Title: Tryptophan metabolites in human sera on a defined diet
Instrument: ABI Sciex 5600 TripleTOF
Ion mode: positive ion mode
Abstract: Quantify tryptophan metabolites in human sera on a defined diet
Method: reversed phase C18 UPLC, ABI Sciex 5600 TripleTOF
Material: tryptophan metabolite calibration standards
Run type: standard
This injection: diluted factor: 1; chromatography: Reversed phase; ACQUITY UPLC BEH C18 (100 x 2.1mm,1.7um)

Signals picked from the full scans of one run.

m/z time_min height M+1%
181.104 4.07 1.2e2 -
154.983 4.07 9.1e1 -
141.105 4.07 7.6e1 -
177.073 4.07 6.4e1 -
196.933 4.10 2.1e2 -
141.083 4.10 1.8e2 -
207.198 4.10 1.5e2 -
218.891 4.10 1.5e2 -
183.126 4.10 1.3e2 -
169.111 4.10 1.3e2 -
152.084 4.10 1.3e2 -
144.975 4.10 1.0e2 -
107.095 4.10 9.8e1 -
180.084 4.10 9.8e1 -
143.047 4.10 9.7e1 -
113.071 4.10 7.8e1 -
95.981 4.10 5.7e1 -
113.043 4.14 1.3e2 -
68.998 4.14 1.2e2 -
141.999 4.14 9.2e1 -
85.001 4.14 8.8e1 -
148.053 4.14 7.1e1 -
81.023 4.18 1.7e2 -
197.147 4.18 1.2e2 -
70.069 4.18 5.3e1 -
174.093 4.22 7.7e1 -
260.915 4.30 7.9e1 -
56.945 4.30 4.5e1 -
305.192 4.33 1.8e2 -
275.921 4.33 1.8e2 -
195.142 4.33 1.1e2 -
367.342 4.33 9.3e1 -
151.125 4.33 5.7e1 -
123.128 4.33 5.7e1 -
139.976 4.41 7.4e1 -
79.060 4.41 5.4e1 -
336.170 4.45 6.0e1 -
212.905 4.53 1.6e2 -
371.367 4.53 1.3e2 -
191.125 4.53 9.9e1 -
